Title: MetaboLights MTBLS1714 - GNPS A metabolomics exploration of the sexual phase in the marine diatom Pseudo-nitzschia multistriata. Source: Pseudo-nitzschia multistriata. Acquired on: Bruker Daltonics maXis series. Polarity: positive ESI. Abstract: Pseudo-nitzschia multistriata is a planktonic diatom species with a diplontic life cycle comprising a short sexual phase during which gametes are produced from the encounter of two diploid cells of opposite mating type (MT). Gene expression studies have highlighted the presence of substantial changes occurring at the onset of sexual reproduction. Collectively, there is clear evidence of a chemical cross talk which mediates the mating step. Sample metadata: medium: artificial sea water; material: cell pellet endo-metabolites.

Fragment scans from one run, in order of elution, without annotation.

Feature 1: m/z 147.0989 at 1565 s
147.0986 = 100.0 / 62.9323 = 96.5 / 64.9307 = 84.9 / 133.9662 = 81.5 / 131.9681 = 71.4 /
123.9704 = 55.8 / 121.9722 = 53.4 / 105.9589 = 20.5 / 77.0425 = 18.9 / 103.9607 = 18.9

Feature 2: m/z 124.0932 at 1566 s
124.0931 = 100.0 / 122.1026 = 78.1 / 64.9307 = 7.3 / 62.9325 = 6.0 / 83.0649 = 5.1 /
106.0707 = 4.3 / 79.0586 = 4.3 / 107.0776 = 3.1 / 77.0425 = 3.1 / 121.9722 = 2.7

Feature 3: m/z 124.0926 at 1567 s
124.0931 = 100.0 / 122.1024 = 77.1 / 64.9308 = 7.8 / 62.9326 = 7.3 / 83.0646 = 6.4 /
106.0703 = 4.2 / 79.0586 = 4.0 / 107.0779 = 3.9 / 82.0695 = 3.7 / 77.0427 = 2.9

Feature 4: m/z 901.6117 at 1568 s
901.6118 = 100.0 / 623.3071 = 93.3 / 624.3108 = 32.7 / 473.2140 = 32.4 / 487.2297 = 21.7 /
622.3000 = 21.2 / 561.2683 = 21.0 / 461.2490 = 14.4 / 487.2668 = 14.3 / 474.2180 = 14.3

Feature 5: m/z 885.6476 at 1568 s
460.2412 = 100.0 / 461.2491 = 90.3 / 459.2345 = 82.3 / 433.2543 = 63.1 / 445.2182 = 61.8 /
473.2504 = 42.2 / 575.2852 = 41.4 / 431.2022 = 39.6 / 447.2334 = 36.3 / 533.2734 = 34.3

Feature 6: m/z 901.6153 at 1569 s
901.6122 = 100.0 / 623.3068 = 82.6 / 473.2143 = 33.8 / 624.3099 = 31.7 / 487.2295 = 22.0 /
622.3002 = 20.5 / 561.2698 = 20.4 / 460.2426 = 18.4 / 461.2483 = 15.8 / 473.2484 = 15.3

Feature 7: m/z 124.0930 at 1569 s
124.0931 = 100.0 / 122.1024 = 93.9 / 62.9324 = 8.7 / 106.0704 = 7.3 / 64.9308 = 7.2 /
79.0586 = 5.8 / 77.0429 = 4.9 / 83.0648 = 4.7 / 107.0781 = 4.4 / 82.0694 = 2.7

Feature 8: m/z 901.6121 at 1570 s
901.6132 = 100.0 / 623.3077 = 78.6 / 624.3113 = 30.8 / 473.2152 = 25.4 / 561.2694 = 22.0 /
622.2996 = 21.0 / 487.2308 = 19.9 / 487.2661 = 13.8 / 461.2491 = 12.9 / 488.2361 = 12.1

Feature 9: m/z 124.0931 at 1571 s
122.1023 = 100.0 / 124.0930 = 98.0 / 64.9308 = 11.1 / 106.0704 = 8.5 / 62.9325 = 8.1 /
77.0426 = 7.5 / 83.0643 = 6.4 / 79.0581 = 5.3 / 107.0779 = 4.9 / 82.0692 = 4.5

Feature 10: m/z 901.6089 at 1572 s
901.6115 = 100.0 / 623.3076 = 84.6 / 473.2139 = 33.6 / 624.3104 = 32.2 / 487.2295 = 29.9 /
461.2491 = 21.6 / 561.2684 = 19.8 / 622.2991 = 19.2 / 487.2673 = 18.6 / 488.2362 = 18.5

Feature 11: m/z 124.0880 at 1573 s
122.1025 = 100.0 / 106.0705 = 8.6 / 64.9309 = 8.5 / 62.9326 = 6.6 / 77.0428 = 6.3 /
79.0584 = 5.9 / 83.0647 = 4.5 / 107.0780 = 3.4 / 82.0693 = 3.3 / 121.0939 = 3.3

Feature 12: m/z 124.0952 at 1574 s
124.0930 = 100.0 / 122.1024 = 94.1 / 64.9308 = 11.7 / 62.9322 = 11.0 / 106.0704 = 8.4 /
79.0584 = 6.8 / 107.0777 = 5.3 / 77.0426 = 5.2 / 83.0654 = 4.9 / 121.9719 = 3.2

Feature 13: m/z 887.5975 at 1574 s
887.5953 = 100.0 / 460.2411 = 24.5 / 461.2490 = 20.6 / 459.2343 = 18.8 / 445.2177 = 15.4 /
433.2538 = 13.6 / 447.2333 = 12.2 / 431.2025 = 10.9 / 446.2247 = 10.2 / 505.2414 = 10.1

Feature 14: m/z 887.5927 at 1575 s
887.5968 = 100.0 / 460.2415 = 25.0 / 461.2493 = 22.5 / 459.2348 = 19.1 / 445.2186 = 14.6 /
433.2547 = 14.0 / 446.2256 = 11.6 / 447.2334 = 11.5 / 431.2025 = 10.4 / 505.2408 = 9.0

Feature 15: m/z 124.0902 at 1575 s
122.1024 = 100.0 / 124.0931 = 97.8 / 62.9324 = 11.0 / 64.9307 = 10.9 / 106.0704 = 8.5 /
79.0581 = 6.7 / 83.0647 = 5.6 / 82.0698 = 5.1 / 107.0779 = 5.0 / 77.0431 = 4.3

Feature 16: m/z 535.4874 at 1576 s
535.4877 = 100.0 / 105.0747 = 12.6 / 119.0912 = 11.7 / 444.3894 = 8.7 / 107.0909 = 6.4 /
145.1084 = 5.7 / 171.1245 = 5.6 / 121.1063 = 5.3 / 209.1412 = 5.0 / 177.1720 = 4.9

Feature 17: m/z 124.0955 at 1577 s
124.0932 = 100.0 / 122.1025 = 94.9 / 64.9307 = 9.4 / 106.0705 = 8.3 / 62.9323 = 7.4 /
79.0583 = 7.3 / 77.0428 = 6.5 / 83.0648 = 5.7 / 107.0777 = 4.2 / 82.0690 = 3.8

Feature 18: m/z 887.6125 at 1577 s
460.2414 = 100.0 / 461.2489 = 88.0 / 459.2344 = 86.0 / 447.2343 = 59.1 / 433.2541 = 59.0 /
445.2184 = 58.9 / 431.2024 = 47.6 / 446.2251 = 46.0 / 505.2412 = 40.0 / 533.2733 = 36.3

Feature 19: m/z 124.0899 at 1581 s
124.0930 = 100.0 / 122.1025 = 93.0 / 64.9307 = 9.4 / 62.9324 = 7.5 / 83.0648 = 7.2 /
106.0701 = 7.0 / 79.0585 = 6.2 / 77.0430 = 5.5 / 82.0694 = 3.9 / 107.0772 = 3.3

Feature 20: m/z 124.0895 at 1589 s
124.0931 = 100.0 / 122.1024 = 76.7 / 64.9309 = 6.9 / 83.0648 = 6.5 / 106.0709 = 6.0 /
79.0584 = 4.8 / 62.9327 = 4.8 / 77.0426 = 3.8 / 107.0769 = 3.2 / 121.9719 = 2.6

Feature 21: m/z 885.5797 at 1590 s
575.2854 = 100.0 / 885.5822 = 87.3 / 459.2348 = 47.4 / 460.2420 = 39.4 / 461.2487 = 33.0 /
547.2897 = 32.8 / 576.2888 = 29.9 / 445.2190 = 21.1 / 473.2502 = 21.0 / 433.2545 = 18.0

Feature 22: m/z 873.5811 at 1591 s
873.5798 = 100.0 / 595.2747 = 60.5 / 535.2522 = 43.2 / 462.2212 = 31.9 / 463.2271 = 25.2 /
461.2139 = 23.4 / 435.2329 = 23.3 / 434.2249 = 20.1 / 596.2778 = 19.8 / 871.6010 = 16.3

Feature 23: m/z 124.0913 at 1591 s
124.0929 = 100.0 / 122.1023 = 95.2 / 62.9325 = 10.7 / 64.9308 = 8.8 / 106.0705 = 8.0 /
79.0583 = 6.9 / 83.0649 = 6.1 / 77.0425 = 5.3 / 107.0772 = 4.3 / 82.0697 = 4.0

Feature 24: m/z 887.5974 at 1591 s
575.2854 = 100.0 / 459.2343 = 48.0 / 576.2889 = 41.4 / 460.2404 = 40.5 / 885.5818 = 30.8 /
547.2899 = 30.4 / 887.5946 = 26.2 / 473.2506 = 23.4 / 461.2486 = 23.3 / 445.2180 = 20.3

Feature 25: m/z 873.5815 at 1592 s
873.5803 = 100.0 / 595.2762 = 52.1 / 535.2527 = 44.8 / 435.2334 = 24.6 / 462.2216 = 23.8 /
596.2784 = 20.0 / 461.2144 = 19.0 / 463.2278 = 16.1 / 434.2253 = 15.5 / 536.2567 = 13.3

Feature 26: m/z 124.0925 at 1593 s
122.1024 = 100.0 / 124.0930 = 96.9 / 64.9307 = 11.0 / 106.0705 = 7.6 / 62.9323 = 7.1 /
83.0648 = 6.3 / 77.0426 = 6.3 / 79.0585 = 6.0 / 107.0781 = 5.0 / 82.0697 = 3.5

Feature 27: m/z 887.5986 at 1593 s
575.2855 = 100.0 / 459.2350 = 47.1 / 460.2404 = 38.0 / 576.2889 = 34.9 / 547.2897 = 29.2 /
473.2509 = 24.1 / 887.5937 = 23.4 / 461.2477 = 22.5 / 487.2678 = 16.0 / 885.5798 = 15.4

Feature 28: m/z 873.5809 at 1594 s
873.5806 = 100.0 / 595.2755 = 58.0 / 535.2532 = 44.5 / 462.2216 = 28.9 / 435.2339 = 26.4 /
596.2788 = 22.4 / 461.2143 = 21.0 / 463.2276 = 20.6 / 434.2249 = 15.4 / 536.2563 = 14.5

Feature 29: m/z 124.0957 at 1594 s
124.0931 = 100.0 / 122.1024 = 97.9 / 106.0704 = 8.4 / 64.9309 = 8.2 / 62.9323 = 7.2 /
83.0648 = 6.0 / 79.0585 = 5.5 / 77.0429 = 5.4 / 107.0779 = 4.8 / 121.0946 = 4.0

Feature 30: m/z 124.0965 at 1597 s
124.0933 = 100.0 / 122.1027 = 78.2 / 64.9308 = 7.7 / 62.9324 = 6.0 / 83.0649 = 5.2 /
106.0705 = 4.3 / 107.0777 = 4.0 / 79.0584 = 3.9 / 77.0429 = 3.7 / 82.0695 = 3.5

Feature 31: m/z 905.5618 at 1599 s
905.5627 = 100.0 / 627.2576 = 66.2 / 567.2355 = 43.8 / 459.2337 = 26.5 / 479.1807 = 25.5 /
494.2039 = 24.1 / 628.2602 = 23.1 / 493.1964 = 21.8 / 495.2089 = 21.2 / 629.2556 = 19.4

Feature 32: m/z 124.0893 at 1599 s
124.0931 = 100.0 / 122.1025 = 99.4 / 64.9307 = 9.4 / 62.9325 = 8.8 / 106.0706 = 7.8 /
79.0584 = 7.3 / 107.0773 = 6.0 / 83.0650 = 5.5 / 77.0424 = 4.7 / 121.9725 = 3.2

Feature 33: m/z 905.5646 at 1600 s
905.5640 = 100.0 / 627.2582 = 63.3 / 567.2358 = 58.1 / 494.2032 = 37.5 / 479.1811 = 31.5 /
493.1965 = 30.4 / 495.2103 = 28.6 / 628.2607 = 26.3 / 459.2337 = 24.2 / 629.2573 = 22.1

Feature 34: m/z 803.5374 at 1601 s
803.5366 = 100.0 / 460.2423 = 14.1 / 445.2182 = 11.9 / 433.2538 = 11.7 / 461.2474 = 10.6 /
459.2350 = 8.2 / 431.2018 = 8.1 / 446.2243 = 7.8 / 505.2413 = 7.3 / 432.2086 = 5.4

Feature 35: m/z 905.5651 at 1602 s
905.5632 = 100.0 / 627.2582 = 61.6 / 567.2354 = 58.6 / 494.2038 = 38.9 / 479.1812 = 29.7 /
495.2098 = 27.9 / 493.1968 = 24.7 / 459.2345 = 21.6 / 628.2596 = 21.3 / 629.2578 = 21.0

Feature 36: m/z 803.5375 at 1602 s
803.5378 = 100.0 / 460.2426 = 22.1 / 461.2506 = 17.0 / 433.2550 = 17.0 / 431.2022 = 13.4 /
445.2188 = 13.2 / 447.2325 = 11.2 / 459.2356 = 9.8 / 434.2589 = 8.8 / 446.2246 = 8.7

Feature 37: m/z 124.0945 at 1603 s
122.1027 = 100.0 / 124.0933 = 97.8 / 64.9307 = 7.7 / 62.9326 = 7.1 / 83.0650 = 6.1 /
106.0707 = 6.0 / 77.0428 = 5.9 / 79.0586 = 5.2 / 107.0787 = 4.0 / 121.0944 = 2.7

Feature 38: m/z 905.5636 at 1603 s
905.5639 = 100.0 / 627.2589 = 56.3 / 567.2360 = 46.4 / 494.2046 = 36.2 / 479.1808 = 27.3 /
628.2608 = 25.6 / 495.2102 = 24.7 / 459.2350 = 24.0 / 493.1970 = 23.5 / 629.2567 = 19.3

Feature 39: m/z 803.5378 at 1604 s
803.5370 = 100.0 / 461.2502 = 20.4 / 460.2427 = 19.9 / 445.2190 = 19.6 / 433.2551 = 15.5 /
446.2259 = 15.3 / 431.2045 = 13.3 / 447.2346 = 10.2 / 459.2357 = 10.1 / 505.2426 = 8.8

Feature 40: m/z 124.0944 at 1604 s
124.0932 = 100.0 / 122.1025 = 84.3 / 64.9309 = 7.0 / 62.9326 = 6.4 / 106.0705 = 5.8 /
83.0648 = 5.6 / 79.0584 = 4.9 / 107.0774 = 4.4 / 77.0427 = 4.0 / 121.0949 = 2.8

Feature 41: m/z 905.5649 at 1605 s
905.5635 = 100.0 / 627.2581 = 61.3 / 567.2358 = 45.8 / 494.2040 = 32.5 / 479.1811 = 27.5 /
628.2609 = 25.6 / 495.2096 = 24.2 / 493.1969 = 24.2 / 629.2566 = 22.8 / 459.2348 = 20.6

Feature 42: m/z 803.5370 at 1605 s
803.5378 = 100.0 / 460.2418 = 17.5 / 445.2188 = 16.4 / 461.2496 = 14.8 / 433.2543 = 13.3 /
446.2249 = 12.4 / 459.2343 = 9.3 / 431.2019 = 8.9 / 447.2347 = 6.5 / 432.2076 = 6.3

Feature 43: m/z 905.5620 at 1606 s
905.5638 = 100.0 / 627.2580 = 63.5 / 567.2355 = 47.9 / 494.2046 = 32.3 / 479.1812 = 26.0 /
493.1975 = 25.1 / 628.2601 = 24.2 / 459.2346 = 20.9 / 495.2086 = 20.3 / 629.2577 = 18.8

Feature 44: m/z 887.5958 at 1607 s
887.5973 = 100.0 / 591.2804 = 38.1 / 609.2921 = 28.0 / 458.2265 = 19.4 / 459.2332 = 18.4 /
460.2436 = 15.9 / 592.2845 = 15.8 / 447.2323 = 12.6 / 519.2565 = 10.2 / 461.2485 = 10.2

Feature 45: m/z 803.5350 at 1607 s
803.5366 = 100.0 / 460.2415 = 14.9 / 445.2190 = 13.9 / 433.2554 = 11.7 / 461.2482 = 10.7 /
447.2346 = 9.3 / 431.2039 = 9.1 / 446.2249 = 8.1 / 459.2337 = 6.8 / 419.2382 = 5.8

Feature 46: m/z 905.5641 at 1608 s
905.5634 = 100.0 / 627.2582 = 58.0 / 567.2357 = 47.5 / 494.2042 = 33.0 / 479.1811 = 25.6 /
628.2611 = 24.2 / 493.1968 = 23.7 / 459.2346 = 21.2 / 495.2087 = 18.9 / 629.2574 = 18.4

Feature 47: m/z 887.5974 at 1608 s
887.5959 = 100.0 / 591.2808 = 31.3 / 609.2919 = 27.7 / 460.2409 = 19.4 / 459.2346 = 18.7 /
447.2337 = 15.0 / 458.2260 = 14.3 / 445.2188 = 11.9 / 592.2849 = 10.1 / 610.2939 = 8.7

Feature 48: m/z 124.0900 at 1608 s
124.0929 = 100.0 / 122.1023 = 87.0 / 64.9307 = 8.2 / 79.0582 = 7.4 / 106.0704 = 7.2 /
62.9323 = 6.6 / 83.0647 = 6.1 / 77.0426 = 6.1 / 107.0773 = 4.3 / 121.0944 = 3.9

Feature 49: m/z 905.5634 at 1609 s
905.5632 = 100.0 / 627.2585 = 65.1 / 567.2355 = 50.7 / 494.2038 = 41.3 / 493.1966 = 30.3 /
479.1805 = 29.5 / 628.2607 = 24.6 / 495.2093 = 23.1 / 459.2347 = 22.0 / 568.2383 = 19.8

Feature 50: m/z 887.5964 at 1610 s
887.5957 = 100.0 / 591.2798 = 28.0 / 609.2905 = 26.9 / 459.2335 = 17.4 / 460.2410 = 16.8 /
458.2271 = 11.7 / 447.2348 = 11.7 / 610.2947 = 11.6 / 461.2481 = 11.4 / 592.2836 = 9.9

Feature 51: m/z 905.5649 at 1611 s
905.5632 = 100.0 / 627.2587 = 60.4 / 567.2355 = 51.7 / 494.2032 = 43.3 / 479.1805 = 35.4 /
493.1971 = 27.6 / 459.2341 = 27.4 / 495.2095 = 27.1 / 628.2606 = 24.3 / 629.2568 = 20.0

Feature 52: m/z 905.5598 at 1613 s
905.5629 = 100.0 / 627.2582 = 60.4 / 567.2357 = 47.9 / 494.2036 = 30.9 / 479.1801 = 26.4 /
628.2607 = 24.6 / 493.1966 = 23.9 / 495.2093 = 22.7 / 459.2346 = 22.6 / 629.2556 = 19.9

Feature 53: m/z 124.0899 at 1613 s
124.0932 = 100.0 / 122.1026 = 98.2 / 64.9307 = 9.1 / 62.9323 = 7.0 / 106.0704 = 6.4 /
83.0645 = 5.7 / 77.0425 = 4.8 / 79.0581 = 4.6 / 107.0775 = 3.8 / 120.0867 = 3.7

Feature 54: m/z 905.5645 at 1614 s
905.5631 = 100.0 / 627.2581 = 59.7 / 567.2354 = 55.8 / 494.2036 = 42.5 / 479.1804 = 34.6 /
493.1966 = 28.6 / 495.2090 = 26.5 / 459.2346 = 25.9 / 628.2601 = 25.5 / 569.2340 = 18.5

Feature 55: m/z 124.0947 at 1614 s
124.0930 = 100.0 / 122.1024 = 96.2 / 106.0704 = 8.6 / 64.9308 = 8.3 / 62.9327 = 7.2 /
83.0645 = 6.7 / 79.0587 = 6.0 / 107.0782 = 4.6 / 77.0427 = 4.0 / 121.0945 = 3.6

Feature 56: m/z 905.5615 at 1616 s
905.5638 = 100.0 / 627.2585 = 64.9 / 567.2358 = 43.5 / 494.2037 = 34.1 / 628.2608 = 25.9 /
493.1971 = 24.8 / 479.1810 = 23.8 / 495.2097 = 21.1 / 459.2344 = 20.1 / 629.2581 = 19.2

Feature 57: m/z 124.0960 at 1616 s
124.0931 = 100.0 / 122.1025 = 90.5 / 62.9325 = 7.7 / 64.9308 = 7.7 / 106.0704 = 7.2 /
83.0648 = 6.3 / 77.0426 = 5.8 / 79.0585 = 4.9 / 107.0766 = 4.4 / 121.9718 = 3.0

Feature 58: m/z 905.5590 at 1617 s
905.5633 = 100.0 / 627.2581 = 59.5 / 567.2360 = 54.1 / 494.2039 = 43.0 / 479.1809 = 35.8 /
493.1969 = 31.3 / 495.2090 = 28.9 / 459.2350 = 27.9 / 628.2604 = 23.6 / 568.2390 = 19.3

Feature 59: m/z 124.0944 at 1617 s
124.0931 = 100.0 / 122.1025 = 96.3 / 64.9307 = 10.0 / 83.0647 = 7.5 / 106.0702 = 7.0 /
107.0780 = 6.0 / 79.0585 = 5.8 / 77.0428 = 5.2 / 62.9325 = 5.2 / 82.0697 = 3.3

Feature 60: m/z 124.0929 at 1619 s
124.0932 = 100.0 / 122.1025 = 77.8 / 83.0648 = 7.6 / 64.9307 = 6.3 / 106.0704 = 5.0 /
107.0786 = 5.0 / 79.0583 = 4.9 / 62.9324 = 4.4 / 77.0424 = 3.5 / 82.0694 = 3.3

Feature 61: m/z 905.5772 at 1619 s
627.2582 = 100.0 / 567.2366 = 83.8 / 494.2047 = 61.0 / 479.1818 = 47.8 / 493.1980 = 42.4 /
459.2357 = 41.0 / 495.2105 = 40.4 / 628.2612 = 39.4 / 629.2570 = 33.7 / 568.2393 = 28.7

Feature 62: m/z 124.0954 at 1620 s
124.0932 = 100.0 / 122.1025 = 74.7 / 62.9324 = 5.9 / 83.0649 = 5.9 / 64.9310 = 5.6 /
79.0586 = 4.8 / 106.0708 = 4.7 / 107.0780 = 3.4 / 77.0432 = 3.1 / 82.0694 = 3.0

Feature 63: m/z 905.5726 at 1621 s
905.5635 = 100.0 / 627.2582 = 62.0 / 567.2358 = 49.3 / 494.2039 = 33.6 / 493.1971 = 28.2 /
479.1810 = 28.1 / 495.2095 = 22.9 / 629.2571 = 22.3 / 628.2594 = 21.6 / 568.2391 = 20.9

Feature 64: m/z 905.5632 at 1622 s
905.5638 = 100.0 / 627.2585 = 58.2 / 567.2360 = 49.0 / 494.2034 = 32.5 / 479.1806 = 26.4 /
628.2612 = 23.7 / 493.1970 = 22.1 / 495.2091 = 22.0 / 459.2344 = 21.9 / 629.2571 = 19.5

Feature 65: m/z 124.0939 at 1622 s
124.0933 = 100.0 / 122.1025 = 85.2 / 64.9309 = 7.9 / 106.0707 = 7.5 / 83.0648 = 6.5 /
79.0585 = 6.3 / 62.9327 = 5.9 / 107.0781 = 4.3 / 77.0429 = 3.9 / 120.0867 = 3.5

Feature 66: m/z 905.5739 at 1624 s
905.5631 = 100.0 / 627.2581 = 62.7 / 567.2358 = 58.5 / 494.2038 = 41.3 / 479.1807 = 30.4 /
493.1969 = 29.9 / 495.2096 = 28.9 / 459.2349 = 25.9 / 628.2609 = 23.2 / 629.2568 = 21.3

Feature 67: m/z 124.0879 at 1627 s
122.1024 = 100.0 / 62.9323 = 9.8 / 64.9309 = 7.9 / 106.0706 = 6.9 / 77.0425 = 6.3 /
79.0585 = 6.2 / 83.0649 = 5.7 / 107.0773 = 4.2 / 82.0695 = 3.2 / 121.0941 = 2.8

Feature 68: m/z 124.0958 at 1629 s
124.0932 = 100.0 / 122.1025 = 86.6 / 62.9324 = 7.1 / 64.9306 = 6.7 / 79.0584 = 6.3 /
83.0648 = 6.1 / 106.0707 = 5.9 / 107.0781 = 4.9 / 77.0427 = 4.9 / 121.0944 = 4.3

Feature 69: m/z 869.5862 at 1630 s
869.5857 = 100.0 / 460.2426 = 42.5 / 533.2743 = 39.0 / 593.2964 = 37.2 / 461.2498 = 32.3 /
459.2357 = 26.4 / 433.2544 = 17.3 / 445.2196 = 16.2 / 505.2418 = 14.8 / 446.2254 = 14.0

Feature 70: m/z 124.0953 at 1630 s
124.0932 = 100.0 / 122.1026 = 93.6 / 64.9308 = 7.1 / 83.0647 = 7.1 / 79.0587 = 6.4 /
62.9327 = 6.3 / 106.0707 = 6.3 / 77.0428 = 5.1 / 107.0781 = 3.1 / 82.0702 = 2.9

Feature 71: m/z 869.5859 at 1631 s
869.5858 = 100.0 / 593.2963 = 37.0 / 460.2417 = 36.7 / 533.2731 = 36.6 / 461.2485 = 31.8 /
459.2344 = 21.6 / 445.2183 = 16.5 / 433.2542 = 14.5 / 447.2330 = 14.0 / 505.2411 = 13.8

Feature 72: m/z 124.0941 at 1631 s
124.0932 = 100.0 / 122.1025 = 78.7 / 106.0707 = 8.7 / 64.9306 = 7.2 / 83.0647 = 6.7 /
62.9324 = 5.5 / 79.0585 = 4.4 / 107.0772 = 3.2 / 77.0428 = 2.9 / 82.0696 = 2.8

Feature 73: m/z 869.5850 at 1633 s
869.5851 = 100.0 / 460.2413 = 45.4 / 533.2732 = 37.7 / 593.2955 = 37.5 / 461.2485 = 36.1 /
459.2343 = 25.9 / 433.2537 = 19.0 / 445.2179 = 18.8 / 446.2244 = 18.1 / 505.2410 = 17.7

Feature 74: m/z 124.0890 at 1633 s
122.1024 = 100.0 / 106.0704 = 11.6 / 64.9308 = 8.1 / 62.9325 = 7.3 / 83.0646 = 6.9 /
79.0583 = 5.2 / 77.0427 = 4.1 / 107.0775 = 3.2 / 82.0692 = 2.5 / 121.0939 = 2.5

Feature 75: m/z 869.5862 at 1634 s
869.5867 = 100.0 / 593.2971 = 36.9 / 460.2421 = 34.9 / 533.2742 = 32.4 / 461.2493 = 28.6 /
459.2353 = 21.8 / 445.2192 = 15.0 / 433.2546 = 14.7 / 505.2417 = 13.7 / 447.2339 = 13.6

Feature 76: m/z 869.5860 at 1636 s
869.5865 = 100.0 / 460.2423 = 42.0 / 593.2964 = 39.6 / 533.2742 = 34.4 / 461.2489 = 33.9 /
459.2351 = 25.5 / 445.2191 = 18.0 / 433.2549 = 16.3 / 446.2256 = 15.3 / 505.2418 = 14.9

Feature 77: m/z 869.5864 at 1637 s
869.5868 = 100.0 / 593.2968 = 39.5 / 460.2423 = 34.5 / 533.2744 = 32.0 / 461.2493 = 27.6 /
459.2352 = 20.2 / 445.2188 = 15.7 / 433.2552 = 14.1 / 594.3002 = 13.7 / 505.2419 = 12.8

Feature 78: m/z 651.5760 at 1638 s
651.5762 = 100.0 / 650.4749 = 3.7

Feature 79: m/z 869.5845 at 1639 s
869.5866 = 100.0 / 460.2425 = 42.1 / 593.2969 = 38.6 / 533.2744 = 35.1 / 461.2497 = 34.8 /
459.2355 = 24.7 / 445.2193 = 18.6 / 433.2552 = 16.7 / 505.2423 = 16.0 / 446.2259 = 15.6

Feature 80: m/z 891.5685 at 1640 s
539.2615 = 100.0 / 891.5683 = 60.3 / 823.7072 = 44.9 / 540.2647 = 36.1 / 510.2216 = 30.4 /
615.2784 = 27.2 / 824.7076 = 20.8 / 524.2365 = 14.8 / 616.2817 = 10.1 / 511.2246 = 7.6

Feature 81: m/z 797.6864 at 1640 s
797.6901 = 100.0 / 226.9615 = 7.0 / 543.4579 = 6.3 / 90.9817 = 5.1 / 569.4743 = 3.6 /
158.9720 = 2.4 / 521.4757 = 2.4 / 81.0741 = 2.4 / 544.4629 = 2.0 / 547.4913 = 1.3

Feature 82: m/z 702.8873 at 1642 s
226.9616 = 100.0 / 90.9815 = 37.9 / 362.9413 = 22.0 / 294.9519 = 12.0 / 158.9723 = 11.0 /
430.9310 = 10.5 / 227.9653 = 2.8

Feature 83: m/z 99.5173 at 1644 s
87.0086 = 100.0 / 72.9409 = 51.2 / 78.0029 = 41.0 / 88.0088 = 40.3 / 97.0146 = 27.5 /
81.9417 = 22.6 / 89.0069 = 19.6 / 83.0007 = 18.6 / 79.0031 = 17.6 / 57.9384 = 16.7

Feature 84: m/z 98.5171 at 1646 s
87.0085 = 100.0 / 78.0028 = 39.3 / 72.9410 = 37.7 / 81.9417 = 26.3 / 88.0089 = 16.8 /
83.0009 = 16.8 / 96.0141 = 15.1 / 97.0141 = 10.2 / 57.9377 = 8.9 / 55.9374 = 7.5

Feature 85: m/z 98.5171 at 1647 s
87.0085 = 100.0 / 78.0028 = 51.7 / 72.9410 = 30.3 / 83.0009 = 22.1 / 96.0141 = 16.0 /
81.9418 = 15.7 / 88.0089 = 12.8 / 68.9971 = 8.2 / 97.0144 = 6.0 / 79.0030 = 6.0

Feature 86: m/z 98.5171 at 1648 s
87.0086 = 100.0 / 78.0029 = 60.6 / 83.0010 = 29.4 / 72.9411 = 25.1 / 81.9419 = 15.9 /
96.0144 = 15.5 / 88.0091 = 8.0 / 68.9972 = 8.0 / 79.0032 = 4.6 / 97.0143 = 4.4

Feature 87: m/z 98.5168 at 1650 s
87.0087 = 100.0 / 78.0030 = 67.3 / 83.0009 = 33.1 / 72.9411 = 30.5 / 81.9419 = 15.7 /
96.0144 = 13.0 / 88.0091 = 8.1 / 68.9973 = 7.9 / 97.0046 = 5.3 / 86.0110 = 5.2

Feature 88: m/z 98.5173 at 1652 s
87.0086 = 100.0 / 78.0029 = 55.0 / 72.9410 = 29.3 / 83.0010 = 27.1 / 96.0143 = 14.8 /
81.9418 = 14.3 / 68.9972 = 9.8 / 88.0090 = 5.9 / 55.9377 = 4.7 / 86.0110 = 4.7

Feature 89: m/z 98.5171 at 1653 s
87.0086 = 100.0 / 78.0030 = 54.8 / 72.9411 = 30.6 / 83.0008 = 25.2 / 96.0145 = 17.6 /
81.9417 = 17.2 / 68.9973 = 8.6 / 88.0089 = 6.5 / 86.0110 = 5.3 / 55.9376 = 4.4

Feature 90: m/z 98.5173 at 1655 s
87.0086 = 100.0 / 78.0030 = 56.0 / 72.9411 = 25.9 / 83.0010 = 23.8 / 96.0143 = 14.8 /
81.9418 = 14.1 / 68.9970 = 9.7 / 88.0090 = 5.9 / 86.0110 = 5.1 / 97.0049 = 4.6

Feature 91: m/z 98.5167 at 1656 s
87.0086 = 100.0 / 78.0029 = 49.8 / 72.9411 = 31.6 / 83.0009 = 25.2 / 96.0143 = 16.2 /
81.9417 = 15.5 / 68.9972 = 7.7 / 55.9375 = 5.7 / 88.0091 = 4.5 / 86.0108 = 3.9

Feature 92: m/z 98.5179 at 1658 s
87.0086 = 100.0 / 78.0029 = 54.6 / 72.9411 = 40.9 / 83.0009 = 24.0 / 81.9418 = 21.1 /
96.0143 = 16.8 / 55.9376 = 8.9 / 68.9973 = 8.0 / 88.0090 = 5.5 / 86.0108 = 5.2
